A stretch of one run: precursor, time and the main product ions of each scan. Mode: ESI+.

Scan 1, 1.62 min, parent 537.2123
| m/z | rel. int. |
|---|---|
| 175.072 | 7 |
| 216.133 | 8 |
| 225.110 | 17 |
| 226.111 | 7 |
| 318.169 | 7 |
| 337.106 | 100 |
| 337.156 | 7 |
| 338.108 | 22 |
| 340.390 | 7 |
| 365.131 | 9 |

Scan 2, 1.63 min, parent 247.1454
| m/z | rel. int. |
|---|---|
| 145.086 | 32 |
| 153.102 | 34 |
| 184.091 | 40 |
| 188.074 | 100 |
| 189.072 | 31 |
| 219.033 | 35 |
| 223.058 | 36 |
| 226.084 | 34 |
| 228.156 | 52 |
| 247.147 | 50 |

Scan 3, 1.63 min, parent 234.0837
| m/z | rel. int. |
|---|---|
| 93.072 | 97 |
| 97.108 | 85 |
| 125.101 | 90 |
| 153.021 | 76 |
| 163.048 | 99 |
| 172.016 | 100 |
| 215.143 | 75 |
| 217.117 | 96 |
| 223.055 | 91 |
| 234.087 | 85 |

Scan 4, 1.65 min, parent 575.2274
| m/z | rel. int. |
|---|---|
| 160.052 | 43 |
| 181.075 | 41 |
| 199.055 | 39 |
| 230.146 | 44 |
| 320.193 | 40 |
| 337.105 | 89 |
| 365.140 | 100 |
| 401.660 | 46 |
| 413.102 | 41 |
| 456.070 | 40 |

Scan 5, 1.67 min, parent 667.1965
| m/z | rel. int. |
|---|---|
| 166.108 | 19 |
| 253.756 | 16 |
| 292.000 | 16 |
| 300.081 | 22 |
| 351.029 | 15 |
| 353.081 | 100 |
| 354.082 | 19 |
| 356.075 | 15 |
| 372.042 | 20 |
| 648.276 | 14 |

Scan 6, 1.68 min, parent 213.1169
| m/z | rel. int. |
|---|---|
| 105.038 | 69 |
| 106.037 | 51 |
| 125.990 | 58 |
| 138.128 | 54 |
| 142.982 | 54 |
| 172.105 | 57 |
| 189.016 | 52 |
| 191.069 | 50 |
| 195.099 | 100 |
| 213.114 | 76 |

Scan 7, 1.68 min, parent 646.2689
| m/z | rel. int. |
|---|---|
| 106.039 | 9 |
| 149.062 | 100 |
| 150.061 | 17 |
| 169.013 | 9 |
| 297.132 | 14 |
| 315.125 | 37 |
| 316.128 | 17 |
| 332.150 | 20 |
| 333.217 | 10 |
| 337.107 | 55 |

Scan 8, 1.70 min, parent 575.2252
| m/z | rel. int. |
|---|---|
| 132.857 | 29 |
| 149.061 | 59 |
| 163.116 | 44 |
| 225.079 | 30 |
| 244.053 | 32 |
| 260.170 | 29 |
| 334.037 | 29 |
| 337.108 | 48 |
| 365.141 | 100 |
| 368.137 | 34 |

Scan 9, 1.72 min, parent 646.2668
| m/z | rel. int. |
|---|---|
| 105.035 | 11 |
| 127.851 | 16 |
| 149.063 | 100 |
| 150.063 | 11 |
| 315.127 | 76 |
| 332.155 | 21 |
| 333.173 | 12 |
| 337.109 | 40 |
| 507.183 | 12 |
| 644.531 | 12 |

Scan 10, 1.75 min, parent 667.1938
| m/z | rel. int. |
|---|---|
| 147.112 | 14 |
| 173.095 | 14 |
| 189.128 | 13 |
| 259.049 | 13 |
| 268.065 | 18 |
| 353.079 | 100 |
| 354.086 | 21 |
| 355.082 | 23 |
| 467.182 | 33 |
| 553.101 | 14 |

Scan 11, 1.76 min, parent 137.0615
| m/z | rel. int. |
|---|---|
| 91.054 | 20 |
| 122.041 | 23 |
| 137.062 | 100 |

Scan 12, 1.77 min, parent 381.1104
| m/z | rel. int. |
|---|---|
| 156.100 | 41 |
| 183.101 | 40 |
| 188.069 | 45 |
| 221.082 | 49 |
| 223.097 | 49 |
| 239.174 | 42 |
| 247.090 | 48 |
| 280.199 | 41 |
| 294.188 | 41 |
| 381.111 | 100 |

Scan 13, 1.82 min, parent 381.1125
| m/z | rel. int. |
|---|---|
| 86.099 | 85 |
| 118.059 | 97 |
| 179.066 | 84 |
| 181.077 | 78 |
| 182.042 | 87 |
| 190.146 | 91 |
| 193.102 | 100 |
| 223.096 | 97 |
| 335.096 | 96 |
| 363.044 | 81 |

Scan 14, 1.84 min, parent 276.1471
| m/z | rel. int. |
|---|---|
| 90.057 | 56 |
| 113.064 | 47 |
| 116.057 | 47 |
| 134.099 | 48 |
| 162.043 | 100 |
| 186.111 | 50 |
| 230.089 | 54 |
| 233.133 | 64 |
| 243.082 | 56 |
| 276.148 | 75 |

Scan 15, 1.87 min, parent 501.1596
| m/z | rel. int. |
|---|---|
| 115.117 | 23 |
| 137.063 | 32 |
| 151.117 | 22 |
| 188.130 | 52 |
| 223.061 | 30 |
| 297.141 | 25 |
| 317.089 | 36 |
| 337.103 | 29 |
| 365.128 | 29 |
| 501.160 | 100 |

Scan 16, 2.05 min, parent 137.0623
| m/z | rel. int. |
|---|---|
| 91.113 | 8 |
| 94.045 | 7 |
| 106.030 | 10 |
| 107.025 | 6 |
| 110.061 | 8 |
| 111.081 | 6 |
| 119.085 | 8 |
| 122.037 | 6 |
| 128.012 | 8 |
| 137.062 | 100 |

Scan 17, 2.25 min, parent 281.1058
| m/z | rel. int. |
|---|---|
| 133.105 | 56 |
| 151.039 | 53 |
| 173.056 | 57 |
| 183.065 | 55 |
| 205.082 | 64 |
| 217.091 | 55 |
| 223.103 | 100 |
| 232.154 | 58 |
| 268.074 | 87 |
| 281.106 | 74 |

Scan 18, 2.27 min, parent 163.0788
| m/z | rel. int. |
|---|---|
| 94.870 | 26 |
| 105.036 | 44 |
| 107.084 | 29 |
| 120.976 | 26 |
| 123.087 | 24 |
| 131.038 | 21 |
| 142.024 | 30 |
| 151.078 | 22 |
| 152.057 | 22 |
| 163.078 | 100 |

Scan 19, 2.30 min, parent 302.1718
| m/z | rel. int. |
|---|---|
| 85.066 | 51 |
| 132.107 | 54 |
| 137.062 | 89 |
| 155.071 | 52 |
| 171.118 | 50 |
| 187.103 | 54 |
| 189.125 | 100 |
| 211.136 | 52 |
| 267.158 | 50 |
| 268.075 | 51 |

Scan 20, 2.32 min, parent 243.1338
| m/z | rel. int. |
|---|---|
| 113.100 | 60 |
| 147.080 | 67 |
| 161.135 | 75 |
| 165.093 | 60 |
| 167.104 | 70 |
| 179.114 | 100 |
| 207.139 | 62 |
| 209.120 | 73 |
| 226.150 | 59 |
| 241.100 | 65 |

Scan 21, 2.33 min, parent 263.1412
| m/z | rel. int. |
|---|---|
| 98.991 | 70 |
| 116.072 | 100 |
| 116.094 | 63 |
| 120.084 | 91 |
| 136.936 | 57 |
| 140.144 | 60 |
| 160.991 | 58 |
| 197.114 | 78 |
| 209.156 | 84 |
| 233.081 | 59 |

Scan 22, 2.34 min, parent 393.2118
| m/z | rel. int. |
|---|---|
| 96.094 | 9 |
| 134.111 | 8 |
| 209.080 | 11 |
| 229.101 | 9 |
| 299.046 | 7 |
| 300.106 | 10 |
| 315.156 | 8 |
| 321.746 | 7 |
| 391.209 | 10 |
| 393.213 | 100 |

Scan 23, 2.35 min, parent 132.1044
| m/z | rel. int. |
|---|---|
| 86.099 | 54 |
| 103.055 | 13 |
| 113.066 | 13 |
| 113.968 | 14 |
| 132.105 | 100 |

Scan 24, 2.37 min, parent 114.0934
| m/z | rel. int. |
|---|---|
| 113.034 | 11 |
| 113.066 | 11 |
| 114.094 | 100 |
| 114.121 | 10 |

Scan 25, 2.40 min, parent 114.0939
| m/z | rel. int. |
|---|---|
| 79.057 | 9 |
| 87.895 | 9 |
| 96.084 | 12 |
| 114.093 | 100 |

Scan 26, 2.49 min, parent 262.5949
| m/z | rel. int. |
|---|---|
| 163.113 | 36 |
| 167.112 | 51 |
| 173.134 | 28 |
| 186.977 | 27 |
| 203.068 | 42 |
| 209.119 | 51 |
| 227.132 | 31 |
| 242.081 | 38 |
| 245.120 | 53 |
| 251.087 | 100 |

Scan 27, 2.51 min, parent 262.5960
| m/z | rel. int. |
|---|---|
| 157.064 | 47 |
| 158.995 | 47 |
| 163.112 | 56 |
| 181.123 | 100 |
| 185.064 | 40 |
| 209.153 | 53 |
| 227.073 | 65 |
| 227.131 | 46 |
| 251.089 | 59 |
| 253.110 | 36 |

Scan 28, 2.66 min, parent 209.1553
| m/z | rel. int. |
|---|---|
| 99.046 | 58 |
| 105.036 | 44 |
| 108.044 | 42 |
| 109.088 | 43 |
| 127.074 | 42 |
| 127.108 | 43 |
| 149.061 | 100 |
| 162.100 | 47 |
| 177.063 | 43 |
| 191.143 | 55 |

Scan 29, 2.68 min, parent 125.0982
| m/z | rel. int. |
|---|---|
| 81.084 | 7 |
| 97.067 | 11 |
| 97.100 | 20 |
| 99.118 | 9 |
| 125.099 | 100 |

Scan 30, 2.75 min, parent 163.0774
| m/z | rel. int. |
|---|---|
| 103.062 | 32 |
| 105.034 | 100 |
| 123.043 | 53 |
| 123.081 | 42 |
| 131.050 | 41 |
| 132.052 | 28 |
| 139.982 | 37 |
| 151.063 | 38 |
| 155.842 | 28 |
| 163.079 | 94 |

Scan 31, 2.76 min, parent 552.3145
| m/z | rel. int. |
|---|---|
| 156.076 | 24 |
| 181.051 | 100 |
| 219.107 | 27 |
| 284.167 | 15 |
| 309.153 | 46 |
| 311.150 | 15 |
| 325.102 | 14 |
| 337.104 | 58 |
| 343.104 | 18 |
| 552.313 | 40 |

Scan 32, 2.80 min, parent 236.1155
| m/z | rel. int. |
|---|---|
| 93.070 | 20 |
| 97.102 | 22 |
| 143.068 | 25 |
| 159.067 | 100 |
| 173.060 | 19 |
| 177.095 | 22 |
| 189.095 | 24 |
| 217.122 | 19 |
| 218.155 | 37 |
| 219.106 | 39 |

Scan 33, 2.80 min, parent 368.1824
| m/z | rel. int. |
|---|---|
| 125.099 | 3 |
| 218.130 | 42 |
| 219.133 | 6 |
| 236.142 | 100 |
| 237.143 | 17 |
| 238.145 | 3 |
| 241.067 | 3 |
| 290.087 | 4 |
| 352.227 | 3 |
| 368.185 | 12 |

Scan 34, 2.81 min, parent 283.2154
| m/z | rel. int. |
|---|---|
| 109.103 | 6 |
| 112.089 | 74 |
| 113.091 | 5 |
| 123.043 | 10 |
| 207.104 | 6 |
| 225.113 | 9 |
| 249.149 | 5 |
| 265.143 | 10 |
| 267.172 | 9 |
| 283.215 | 100 |

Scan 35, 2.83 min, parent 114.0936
| m/z | rel. int. |
|---|---|
| 85.069 | 8 |
| 86.099 | 9 |
| 97.070 | 9 |
| 100.959 | 4 |
| 114.094 | 100 |

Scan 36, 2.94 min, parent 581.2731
| m/z | rel. int. |
|---|---|
| 249.149 | 4 |
| 266.139 | 3 |
| 267.088 | 3 |
| 267.159 | 100 |
| 268.163 | 20 |
| 269.161 | 5 |
| 295.169 | 5 |
| 309.146 | 8 |
| 337.108 | 14 |
| 523.289 | 4 |

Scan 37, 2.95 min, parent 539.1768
| m/z | rel. int. |
|---|---|
| 137.061 | 76 |
| 181.052 | 100 |
| 197.085 | 29 |
| 267.158 | 39 |
| 295.134 | 28 |
| 295.161 | 26 |
| 327.160 | 70 |
| 337.109 | 35 |
| 343.106 | 34 |
| 345.171 | 59 |

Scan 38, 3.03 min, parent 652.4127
| m/z | rel. int. |
|---|---|
| 133.087 | 18 |
| 181.053 | 7 |
| 248.139 | 7 |
| 309.158 | 8 |
| 309.171 | 8 |
| 337.107 | 100 |
| 338.110 | 22 |
| 635.382 | 15 |
| 636.397 | 16 |
| 652.412 | 58 |

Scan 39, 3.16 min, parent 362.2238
| m/z | rel. int. |
|---|---|
| 89.061 | 64 |
| 105.036 | 31 |
| 133.089 | 66 |
| 137.059 | 24 |
| 155.101 | 21 |
| 163.078 | 100 |
| 164.083 | 31 |
| 177.115 | 39 |
| 221.142 | 25 |
| 309.207 | 26 |

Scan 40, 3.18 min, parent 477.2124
| m/z | rel. int. |
|---|---|
| 127.114 | 51 |
| 137.061 | 100 |
| 145.069 | 56 |
| 149.059 | 57 |
| 191.071 | 59 |
| 195.104 | 57 |
| 311.136 | 52 |
| 331.154 | 94 |
| 357.172 | 71 |
| 367.159 | 68 |

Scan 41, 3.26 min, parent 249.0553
| m/z | rel. int. |
|---|---|
| 81.073 | 15 |
| 105.071 | 18 |
| 111.084 | 17 |
| 127.077 | 26 |
| 171.110 | 21 |
| 174.116 | 16 |
| 174.140 | 18 |
| 227.144 | 18 |
| 230.071 | 22 |
| 249.055 | 100 |

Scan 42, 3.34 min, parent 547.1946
| m/z | rel. int. |
|---|---|
| 233.080 | 23 |
| 234.085 | 4 |
| 305.142 | 4 |
| 335.183 | 4 |
| 337.106 | 100 |
| 337.159 | 4 |
| 338.110 | 16 |
| 338.147 | 4 |
| 339.113 | 5 |
| 387.215 | 3 |

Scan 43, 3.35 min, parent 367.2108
| m/z | rel. int. |
|---|---|
| 127.081 | 9 |
| 197.119 | 10 |
| 251.128 | 53 |
| 291.160 | 10 |
| 293.136 | 17 |
| 308.161 | 11 |
| 309.172 | 10 |
| 365.136 | 29 |
| 365.197 | 25 |
| 367.212 | 100 |

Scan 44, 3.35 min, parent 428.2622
| m/z | rel. int. |
|---|---|
| 82.078 | 30 |
| 89.060 | 77 |
| 133.086 | 100 |
| 155.099 | 97 |
| 177.112 | 44 |
| 221.138 | 91 |
| 261.197 | 35 |
| 265.170 | 51 |
| 426.196 | 37 |
| 426.256 | 35 |

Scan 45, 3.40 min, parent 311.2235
| m/z | rel. int. |
|---|---|
| 125.099 | 78 |
| 151.040 | 44 |
| 165.057 | 42 |
| 167.145 | 56 |
| 185.136 | 40 |
| 215.196 | 39 |
| 235.094 | 39 |
| 246.962 | 40 |
| 275.194 | 100 |
| 311.221 | 62 |

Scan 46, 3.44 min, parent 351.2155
| m/z | rel. int. |
|---|---|
| 97.103 | 10 |
| 111.081 | 9 |
| 126.101 | 10 |
| 139.052 | 9 |
| 157.123 | 10 |
| 167.073 | 11 |
| 238.106 | 10 |
| 315.187 | 17 |
| 341.096 | 10 |
| 351.215 | 100 |

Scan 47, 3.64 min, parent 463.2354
| m/z | rel. int. |
|---|---|
| 107.050 | 90 |
| 107.087 | 83 |
| 173.061 | 67 |
| 283.170 | 83 |
| 307.168 | 100 |
| 331.165 | 56 |
| 349.183 | 52 |
| 391.191 | 49 |
| 409.208 | 50 |
| 461.172 | 49 |

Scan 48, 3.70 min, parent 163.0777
| m/z | rel. int. |
|---|---|
| 105.035 | 88 |
| 108.089 | 36 |
| 116.066 | 18 |
| 145.072 | 32 |
| 147.083 | 43 |
| 160.077 | 32 |
| 163.075 | 100 |

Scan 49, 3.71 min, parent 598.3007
| m/z | rel. int. |
|---|---|
| 117.073 | 4 |
| 165.089 | 5 |
| 184.076 | 100 |
| 185.078 | 7 |
| 186.100 | 4 |
| 251.160 | 4 |
| 281.175 | 4 |
| 339.118 | 4 |
| 595.339 | 4 |
| 598.301 | 65 |

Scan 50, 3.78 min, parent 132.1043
| m/z | rel. int. |
|---|---|
| 86.098 | 58 |
| 113.085 | 16 |
| 132.105 | 100 |

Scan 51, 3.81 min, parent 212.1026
| m/z | rel. int. |
|---|---|
| 93.078 | 3 |
| 105.035 | 32 |
| 106.038 | 4 |
| 149.062 | 100 |
| 149.090 | 6 |
| 150.066 | 15 |
| 153.090 | 6 |
| 177.090 | 3 |
| 193.123 | 5 |
| 195.142 | 5 |

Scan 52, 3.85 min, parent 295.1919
| m/z | rel. int. |
|---|---|
| 125.061 | 63 |
| 147.120 | 34 |
| 149.131 | 41 |
| 155.111 | 53 |
| 191.146 | 53 |
| 209.118 | 54 |
| 258.161 | 42 |
| 277.219 | 46 |
| 279.199 | 40 |
| 295.189 | 100 |

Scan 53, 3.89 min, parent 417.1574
| m/z | rel. int. |
|---|---|
| 99.046 | 100 |
| 106.055 | 49 |
| 133.110 | 47 |
| 159.083 | 66 |
| 191.070 | 62 |
| 202.127 | 53 |
| 233.081 | 58 |
| 364.259 | 49 |
| 380.257 | 61 |
| 383.210 | 75 |

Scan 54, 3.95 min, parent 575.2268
| m/z | rel. int. |
|---|---|
| 133.090 | 5 |
| 155.105 | 4 |
| 177.115 | 5 |
| 254.146 | 4 |
| 261.111 | 24 |
| 337.108 | 100 |
| 338.110 | 24 |
| 338.152 | 4 |
| 365.137 | 11 |
| 366.141 | 5 |

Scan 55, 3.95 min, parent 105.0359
| m/z | rel. int. |
|---|---|
| 83.538 | 38 |
| 90.526 | 44 |
| 101.529 | 32 |
| 105.035 | 100 |

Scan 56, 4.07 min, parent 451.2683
| m/z | rel. int. |
|---|---|
| 107.052 | 13 |
| 163.076 | 16 |
| 202.113 | 17 |
| 209.078 | 15 |
| 239.130 | 13 |
| 245.142 | 13 |
| 335.188 | 22 |
| 431.203 | 11 |
| 449.253 | 13 |
| 451.267 | 100 |

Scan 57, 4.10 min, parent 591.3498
| m/z | rel. int. |
|---|---|
| 117.071 | 5 |
| 191.085 | 4 |
| 233.133 | 14 |
| 234.138 | 6 |
| 261.113 | 6 |
| 278.192 | 100 |
| 279.196 | 22 |
| 351.216 | 3 |
| 419.441 | 3 |
| 589.290 | 3 |

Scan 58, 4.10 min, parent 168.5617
| m/z | rel. int. |
|---|---|
| 95.048 | 14 |
| 95.085 | 17 |
| 105.037 | 100 |
| 122.060 | 16 |
| 126.092 | 16 |
| 147.034 | 14 |
| 151.114 | 14 |
| 155.042 | 21 |
| 157.056 | 19 |
| 166.059 | 16 |

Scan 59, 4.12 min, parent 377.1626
| m/z | rel. int. |
|---|---|
| 138.125 | 13 |
| 160.990 | 13 |
| 162.029 | 10 |
| 197.023 | 10 |
| 221.158 | 11 |
| 249.153 | 11 |
| 258.104 | 100 |
| 259.105 | 11 |
| 260.105 | 13 |
| 313.099 | 14 |

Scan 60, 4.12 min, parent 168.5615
| m/z | rel. int. |
|---|---|
| 85.065 | 20 |
| 105.034 | 100 |
| 115.009 | 22 |
| 141.134 | 20 |
| 151.077 | 26 |
| 151.103 | 22 |
| 151.151 | 24 |
| 157.055 | 46 |
| 165.059 | 22 |
| 166.060 | 32 |

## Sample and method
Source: Homo sapiens
Instrument: maXis
Preparation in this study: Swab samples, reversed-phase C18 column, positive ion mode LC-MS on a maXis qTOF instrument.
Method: C18 column, positive mode, maXis
Material: swab, nose
Project: Surferbiome Morocco
Keywords: surferbiome, americangut
